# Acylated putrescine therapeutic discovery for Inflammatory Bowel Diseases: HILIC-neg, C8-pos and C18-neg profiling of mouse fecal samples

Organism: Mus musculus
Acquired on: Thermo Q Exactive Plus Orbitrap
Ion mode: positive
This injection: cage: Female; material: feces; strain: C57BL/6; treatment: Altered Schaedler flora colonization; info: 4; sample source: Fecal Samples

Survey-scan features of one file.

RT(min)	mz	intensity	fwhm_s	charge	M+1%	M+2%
3.46	596.344	6.2e5	4	1	32	-
3.46	450.285	3.3e5	2	-	-	-
3.46	531.310	1.7e6	5	1	31	-
3.46	553.339	8.5e5	6	1	39	-
3.46	533.237	7.2e5	3	-	-	-
3.46	580.350	3.5e5	3	1	39	-
3.46	714.391	3.2e5	3	1	53	-
3.47	252.157	1.3e6	3	1	15	-
3.47	230.175	4.9e5	4	-	-	-
3.48	565.263	1.8e6	3	1	30	-
3.48	442.301	1.6e6	4	1	23	-
3.48	525.271	1.2e6	3	1	29	-
3.48	621.363	1.1e6	3	1	26	-
3.48	560.263	9.4e5	4	-	-	-
3.48	554.246	7.1e5	3	1	35	-
3.48	673.342	6.2e5	6	-	-	-
3.48	587.306	4.2e5	12	-	-	-
3.48	671.326	3.5e5	3	1	60	-
3.48	437.226	3.4e5	2	2	37	-
3.48	856.417	3.3e5	3	1	42	-
3.48	649.344	3.2e5	4	1	36	-
3.49	1031.591	8.6e5	2	1	65	29
3.49	1053.573	3.4e5	2	1	59	-
3.49	555.281	1.9e6	3	1	30	-
3.49	812.391	8.3e5	3	1	40	14
3.49	410.221	7.9e5	6	1	17	-
3.49	537.271	7.0e5	3	-	-	-
3.49	481.254	6.7e5	3	2	44	-
3.49	245.194	5.4e5	5	-	-	-
3.49	450.725	5.2e5	3	2	47	-
3.49	496.274	4.9e5	4	1	36	-
3.49	730.339	4.4e5	3	1	41	-
3.49	497.305	4.3e5	3	1	35	-
3.50	577.263	9.6e5	3	1	34	-
3.50	515.315	4.2e5	3	1	46	-
3.50	589.321	3.5e5	8	-	-	-
3.50	561.267	3.2e5	3	-	-	-
3.50	484.242	1.3e6	3	1	26	-
3.50	428.210	7.7e5	3	1	24	-
3.50	900.444	4.3e5	2	1	41	-
3.51	503.265	1.0e6	3	2	60	-
3.51	486.327	1.9e6	3	1	27	7
3.51	460.244	6.6e5	11	-	-	-
3.51	268.188	6.3e5	6	1	16	-
3.52	362.217	4.6e5	11	-	-	-
3.52	458.348	3.3e5	4	-	-	-
3.53	530.354	1.4e6	3	1	31	-
3.54	538.303	1.3e6	3	1	31	7
3.54	238.178	3.5e5	3	-	-	-
3.54	543.280	8.7e5	3	1	29	-
3.54	671.288	7.6e5	3	1	32	-
3.54	470.296	5.1e5	6	-	-	-
3.54	707.360	3.5e5	3	1	41	-
3.55	574.380	8.6e5	3	1	35	-
3.55	501.270	3.8e5	4	1	29	-
3.55	314.232	1.1e6	4	1	18	-
3.57	386.290	1.2e6	3	1	23	-
3.57	404.174	3.7e5	3	-	-	-
3.57	246.243	8.2e5	3	1	15	-
3.57	618.406	5.6e5	3	1	32	-
3.57	298.199	5.4e5	6	1	21	-
3.57	427.267	4.5e5	11	1	24	-
3.57	633.350	4.3e5	7	1	41	-
3.57	466.237	3.8e5	3	1	33	-
3.58	532.294	1.3e6	3	1	29	-
3.58	603.302	4.5e5	3	-	-	-
3.58	535.305	4.3e5	2	1	37	-
3.58	662.433	3.6e5	3	1	34	-
3.58	232.191	3.3e5	3	-	-	-
3.58	549.321	1.1e6	3	1	32	7
3.58	545.276	8.2e5	3	1	25	-
3.58	295.190	4.4e5	3	1	15	-
3.58	589.804	3.8e5	3	-	-	-
3.58	225.196	3.2e5	3	-	-	-
3.58	523.263	1.3e6	3	2	59	-
3.58	413.305	4.9e5	4	1	38	-
3.58	484.363	4.4e5	3	1	32	-
3.58	489.320	3.2e5	4	-	-	-
3.59	514.323	4.5e5	3	-	-	-
3.59	545.777	3.8e5	3	-	-	-
3.59	431.316	3.5e5	4	1	41	-
3.60	386.254	9.4e5	5	-	-	-
3.60	460.291	9.0e5	9	1	27	-
3.60	611.315	8.8e5	3	2	61	-
3.60	545.309	3.5e5	18	-	-	-
3.61	439.290	1.0e6	4	1	22	-
3.61	461.272	8.8e5	4	1	21	-
3.61	495.261	5.5e5	4	-	-	-
3.61	527.284	4.1e5	3	1	31	-
3.61	413.240	4.1e5	4	-	-	-
3.61	358.259	6.7e5	4	-	-	-
3.61	359.270	4.5e5	3	1	28	-
3.62	369.225	6.0e5	3	1	18	-
3.62	377.136	3.2e5	3	-	-	-
3.62	384.274	1.3e6	5	1	24	-
3.62	509.357	5.5e5	2	1	38	-
3.62	378.264	3.3e5	2	-	-	-
3.62	347.243	3.1e5	3	-	-	-
3.62	531.310	1.1e6	3	1	35	-
3.62	355.154	4.3e5	3	1	28	-
3.63	240.196	8.9e5	7	1	17	-
3.63	597.288	7.9e5	3	1	29	-
3.63	401.337	6.7e5	3	1	26	-
3.63	464.283	7.7e5	3	1	33	-
3.63	517.331	5.6e5	3	1	36	-
3.63	564.293	4.8e5	4	-	-	-
3.64	243.195	8.7e5	4	-	-	-
3.64	298.178	4.0e5	3	-	-	-
3.64	372.244	3.6e5	2	-	-	-
3.64	510.272	5.6e5	3	1	33	-
3.64	501.306	4.3e5	3	-	-	-
3.64	318.275	3.2e5	3	-	-	-
3.65	563.290	1.6e6	4	-	-	-
3.65	537.321	3.1e5	3	-	-	-
3.65	653.326	6.8e5	3	2	65	-
3.65	378.212	6.5e5	5	1	29	-
3.65	697.351	5.1e5	3	2	67	-
3.65	689.347	3.9e5	3	1	45	-
3.65	585.272	3.4e5	5	1	36	-
3.66	588.395	1.4e6	3	1	33	8
3.66	631.312	1.4e6	3	2	66	-
3.66	719.365	6.0e5	3	2	72	-
3.66	487.288	5.9e5	3	1	18	-
3.66	383.243	5.0e5	4	1	26	-
3.66	333.263	3.2e5	2	-	-	-
3.66	316.188	1.7e6	3	1	19	-
3.66	355.246	5.3e5	3	1	18	-
3.66	632.422	8.3e5	3	1	36	-
3.67	541.301	3.1e5	7	-	-	-
3.67	308.222	7.7e5	3	1	18	-
3.67	392.210	6.8e5	9	-	-	-
3.67	348.214	6.0e5	3	1	20	-
3.67	242.175	5.7e5	9	-	-	-
3.67	340.248	4.3e5	4	-	-	-
3.67	571.312	4.2e5	7	-	-	-
3.67	559.349	3.2e5	4	-	-	-
3.68	316.248	1.1e6	3	1	20	-
3.68	676.448	5.5e5	3	1	46	-
3.68	528.338	4.7e5	5	-	-	-
3.68	351.214	3.8e5	16	-	-	-
3.68	353.230	1.1e6	9	-	-	-
3.68	251.000	9.8e5	6	-	-	-
3.68	529.314	9.0e5	7	1	36	-
3.68	555.318	4.0e5	5	-	-	-
3.69	298.199	1.1e6	3	1	18	-
3.69	348.274	7.5e5	5	1	21	-
3.69	252.997	6.2e5	6	-	-	-
3.70	386.254	1.0e6	3	1	24	-
3.70	371.241	3.1e5	6	-	-	-
3.70	528.270	9.3e5	3	3	67	-
3.70	542.945	3.3e5	3	-	-	-
3.71	783.388	7.2e5	3	2	83	-
3.71	739.362	7.8e5	2	2	79	-
3.71	761.375	3.2e5	3	2	85	-
3.72	377.280	1.2e6	4	1	24	-
3.72	557.621	5.3e5	2	3	82	-
3.72	390.358	3.1e5	5	-	-	-
3.72	399.262	3.1e5	4	-	-	-
3.72	375.228	7.7e5	3	1	28	-
3.72	613.300	7.3e5	4	1	42	54
3.72	615.338	6.7e5	3	1	34	-
3.72	534.255	6.4e5	6	1	35	-
3.72	497.332	3.8e5	3	-	-	-
3.72	548.344	3.5e5	5	1	33	-
3.73	589.302	1.7e6	3	1	34	-
3.73	417.272	8.4e5	3	-	-	-
3.73	519.314	8.3e5	4	1	24	-
3.73	416.301	4.3e5	3	-	-	-
3.73	280.188	1.3e6	4	1	16	-
3.73	573.328	4.1e5	6	1	30	-
3.73	607.311	3.3e5	3	-	-	-
3.74	401.277	1.8e6	3	-	-	-
3.74	553.294	4.0e5	3	-	-	-
3.74	600.303	1.1e6	3	3	100	-
3.74	527.299	3.6e5	12	-	-	-
3.75	602.411	1.7e6	3	1	38	9
3.75	619.310	7.7e5	4	1	35	-
3.75	573.292	5.2e5	3	1	34	-
3.75	629.654	4.5e5	3	3	122	-
3.75	614.978	4.2e5	2	3	77	-
3.75	359.189	1.0e6	3	1	19	-
3.75	399.322	6.8e5	2	1	19	-
3.75	223.064	4.5e5	6	-	-	-
3.75	339.178	3.8e5	3	-	-	-
3.76	553.339	1.1e6	7	1	37	-
3.76	542.284	7.5e5	6	1	40	-
3.76	570.952	7.1e5	2	3	88	-
3.76	399.181	5.7e5	3	-	-	-
3.76	377.199	5.5e5	3	-	-	-
3.76	524.275	5.4e5	3	1	35	-
3.76	689.346	4.4e5	2	1	39	-
3.76	585.628	3.8e5	3	3	76	-
3.76	559.788	3.3e5	2	-	-	-
3.76	384.274	1.7e6	4	1	25	-
3.76	560.263	1.4e6	3	1	32	-
3.76	646.437	1.1e6	3	1	36	9
3.76	474.296	9.0e5	2	1	25	-
3.76	317.172	8.9e5	5	-	-	-
3.76	554.246	7.9e5	3	1	33	-
3.76	690.463	7.6e5	3	1	39	-
3.76	1098.536	6.1e5	3	1	44	-
3.76	311.221	5.7e5	9	1	19	-
3.76	1097.536	5.1e5	2	-	-	-
3.76	1031.591	5.1e5	2	1	56	31
3.77	311.185	5.5e5	6	-	-	-
3.77	514.292	4.9e5	5	1	46	-
3.77	569.334	1.8e6	3	1	33	-
3.77	510.258	1.2e6	5	1	28	-
3.77	415.325	4.3e5	3	-	-	-
3.77	422.171	3.8e5	2	-	-	-
3.77	571.350	3.1e5	3	-	-	-
3.77	934.491	3.1e5	3	1	48	-
3.78	376.261	3.1e5	3	2	42	-
3.78	397.306	5.2e5	8	-	-	-
3.78	227.201	3.8e5	6	-	-	-
3.78	398.275	3.7e5	4	2	46	-
3.78	673.340	3.1e5	2	-	-	-
3.78	414.321	1.5e6	3	-	-	-
3.78	701.687	3.5e5	3	3	85	-
3.78	657.662	3.4e5	3	3	88	-
3.79	672.337	1.0e6	3	3	85	-
3.79	359.327	9.4e5	3	1	25	-
3.79	642.986	6.3e5	2	3	74	-
3.79	563.337	6.1e5	2	1	30	-
3.79	323.222	4.2e5	3	-	-	-
3.79	282.172	3.7e5	3	-	-	-
3.79	489.320	3.1e5	13	-	-	-
3.79	243.195	5.7e5	4	-	-	-
3.79	906.497	5.1e5	3	1	53	-
3.80	371.241	3.5e5	3	-	-	-
3.80	285.206	3.2e5	10	-	-	-
3.80	366.264	9.1e5	3	1	20	-
3.80	531.330	4.9e5	5	1	38	-
3.80	242.284	4.7e5	3	-	-	-
3.80	243.215	4.2e5	4	-	-	-
3.80	243.159	3.8e5	6	-	-	-
3.81	253.180	5.8e5	5	1	20	-
3.81	555.282	3.7e5	4	-	-	-
3.81	388.306	4.0e5	6	-	-	-
3.81	316.285	3.3e5	5	-	-	-
3.81	225.149	3.1e5	7	-	-	-
3.82	280.188	1.6e6	3	1	15	-
3.82	318.300	5.7e5	3	-	-	-
3.82	744.370	5.4e5	3	3	108	-
3.82	415.211	3.6e5	3	1	36	-
3.83	363.301	1.2e6	3	1	22	-
3.83	577.356	5.2e5	3	1	27	-
3.83	715.019	3.5e5	3	3	118	-
3.83	227.162	3.6e5	3	-	-	-
3.84	616.427	1.8e6	3	1	28	8
3.84	454.316	7.7e5	3	-	-	-
3.84	442.316	6.8e5	3	1	27	-
3.84	551.323	1.3e6	3	1	34	-
3.84	660.453	1.3e6	3	1	36	8
3.84	617.062	4.1e5	2	-	-	-
3.84	301.285	3.6e5	3	-	-	-
3.84	564.323	3.2e5	7	-	-	-
3.85	704.479	7.7e5	3	1	37	-
3.85	424.305	4.4e5	4	1	22	-
3.85	367.332	3.6e5	5	-	-	-
3.86	373.274	1.1e6	3	1	29	-
3.86	365.316	6.9e5	3	1	24	-
3.86	347.306	5.9e5	3	-	-	-
3.86	355.263	5.4e5	2	1	27	-
3.86	383.269	5.3e5	3	2	37	-
3.86	748.505	4.1e5	3	1	41	-
3.86	644.360	3.6e5	3	1	44	-
3.86	774.383	1.1e6	3	2	82	-
3.86	555.310	1.0e6	3	1	32	-
3.86	405.283	6.1e5	3	2	42	-
3.86	427.296	5.4e5	2	2	49	-
3.86	603.317	3.7e5	7	1	42	-
3.86	409.256	3.7e5	7	1	27	-
3.86	670.836	3.5e5	3	2	89	-
3.86	918.498	3.3e5	3	1	48	-
3.87	272.222	9.6e5	3	1	15	-
3.87	416.337	8.5e5	3	1	28	-
3.87	671.087	5.7e5	2	-	-	-
3.87	254.211	1.3e6	3	-	-	-
3.87	511.304	6.0e5	9	1	39	-
3.87	407.324	5.6e5	4	1	27	-
3.87	332.290	5.5e5	3	-	-	-
3.87	290.269	4.1e5	3	-	-	-
3.87	449.309	3.5e5	2	2	48	-
3.88	563.323	7.0e5	3	-	-	-
3.88	372.347	5.4e5	7	-	-	-
3.89	239.162	1.3e6	6	1	15	-
3.89	327.078	9.8e5	5	1	17	-
3.89	310.235	8.9e5	3	1	22	-
3.89	444.296	8.6e5	3	1	28	-
3.89	482.257	7.5e5	3	1	29	-
3.89	550.341	5.0e5	3	1	35	-
3.89	882.433	3.2e5	3	2	99	-
3.90	256.227	1.7e6	3	1	16	-
3.90	269.172	3.8e5	5	-	-	-
3.90	455.316	3.6e5	7	-	-	-
3.90	297.242	1.5e6	3	1	22	-
3.90	279.232	1.4e6	3	1	20	-
3.90	315.253	8.1e5	3	1	20	-
3.90	526.247	6.6e5	3	1	32	-
3.90	579.318	4.7e5	5	1	32	-
3.91	300.290	1.7e6	7	1	23	-
3.91	425.337	4.2e5	4	-	-	-
3.91	337.235	1.5e6	3	1	18	-
3.91	403.293	8.6e5	7	1	34	-
3.91	430.293	4.2e5	3	-	-	-
3.91	473.326	3.7e5	11	1	27	-
3.91	689.347	8.7e5	3	1	36	-
3.91	706.373	3.9e5	2	1	47	-
3.91	273.256	3.5e5	3	-	-	-
3.92	356.279	1.3e6	3	1	23	-
3.92	517.331	1.2e6	3	1	29	-
3.92	482.294	3.1e5	3	-	-	-
3.92	444.332	5.6e5	3	1	31	-
3.92	256.191	3.6e5	4	-	-	-
3.93	674.469	1.4e6	3	1	41	8
3.93	718.495	9.7e5	3	1	40	-
3.93	464.283	6.2e5	3	1	36	-
3.93	333.204	3.5e5	9	-	-	-
3.93	390.277	7.5e5	2	2	41	-
3.94	434.304	9.3e5	3	2	50	-
3.94	412.291	9.1e5	3	2	44	-
3.94	666.333	3.5e5	2	3	87	-
3.94	440.337	3.4e5	8	1	32	-
3.94	270.206	4.4e5	6	-	-	-
3.94	478.330	3.8e5	3	2	54	-
3.95	365.277	1.3e6	6	-	-	-
3.95	387.193	6.2e5	2	1	19	-
3.95	762.521	4.0e5	4	-	-	-
3.95	240.232	3.7e5	6	-	-	-
3.95	575.326	5.9e5	3	1	36	-
3.95	382.295	5.7e5	4	1	21	-
3.95	546.310	4.2e5	3	1	28	-
3.95	665.953	3.8e5	4	1	24	90
3.95	409.175	3.1e5	3	-	-	-
3.95	456.864	1.1e6	4	1	14	25
3.95	399.272	3.1e5	8	-	-	-
3.96	450.873	1.7e6	4	1	11	-
3.96	445.918	1.0e6	3	1	9	-
3.96	702.408	6.2e5	3	1	43	-
3.96	461.930	6.1e5	4	-	-	-
3.96	483.309	5.7e5	6	1	36	-
3.96	463.928	5.6e5	3	-	-	-
3.96	459.934	3.5e5	3	-	-	-
3.96	451.909	7.0e5	3	1	14	31
3.96	313.237	4.4e5	12	1	23	-
3.97	587.287	4.9e5	4	1	41	-
3.98	249.182	1.9e6	5	-	-	-
3.99	387.358	6.2e5	3	1	21	-
3.99	230.211	4.9e5	3	-	-	-
3.99	439.353	7.0e5	4	1	29	-
4.00	408.395	7.9e5	4	1	33	-
4.00	235.169	1.3e6	5	1	18	-
4.00	295.227	1.2e6	11	1	18	-
4.00	330.264	1.2e6	7	1	19	-
4.00	397.285	7.8e5	3	1	18	-
4.00	412.306	6.2e5	6	1	28	-
4.00	493.281	3.4e5	3	-	-	-
4.01	335.219	1.4e6	7	1	21	-
4.01	732.510	8.3e5	3	1	42	-
4.01	776.536	4.7e5	3	1	37	-
4.01	327.253	4.5e5	5	1	18	-
4.01	525.307	4.2e5	3	1	36	-
4.01	968.511	3.5e5	3	1	60	-
4.01	411.327	3.1e5	8	-	-	-
4.02	441.311	1.1e6	3	2	45	-
4.02	463.325	1.1e6	3	2	52	-
4.02	419.298	1.0e6	3	2	43	-
4.02	485.338	9.0e5	3	2	53	-
4.02	507.351	4.1e5	3	2	76	-
4.02	397.787	3.5e5	3	-	-	-
4.03	410.324	1.1e6	8	-	-	-
4.03	238.144	9.9e5	4	1	17	-
4.03	388.342	8.3e5	10	1	23	-
4.03	367.245	7.4e5	5	-	-	-
4.03	458.348	6.7e5	3	1	42	-
4.03	223.064	6.2e5	5	-	-	-
4.03	517.350	5.6e5	9	-	-	-
4.03	358.295	5.6e5	5	1	19	-
4.03	291.195	4.7e5	6	1	24	-
4.03	331.188	4.5e5	4	1	18	-
4.03	346.331	3.2e5	5	-	-	-
4.04	344.316	4.8e5	8	1	29	-
4.04	394.295	9.4e5	6	1	24	-
4.04	508.273	9.0e5	4	1	33	-
4.04	351.253	8.0e5	5	1	23	-
4.04	391.245	6.6e5	5	1	24	-
4.04	409.342	4.7e5	3	1	26	-
4.05	309.206	6.0e5	4	1	17	-
4.05	286.238	4.3e5	7	-	-	-
4.05	384.395	3.2e5	6	1	32	-
4.05	492.405	3.2e5	3	1	34	-
4.06	297.082	3.2e5	5	-	-	-
4.06	398.326	4.5e5	7	1	30	-
4.06	306.204	3.6e5	6	1	20	-
4.06	522.379	3.5e5	3	1	39	-
4.07	408.308	9.0e5	8	-	-	-
4.07	647.509	8.9e5	3	1	37	11
4.07	438.319	8.6e5	7	-	-	-
4.07	242.284	7.9e5	3	-	-	-
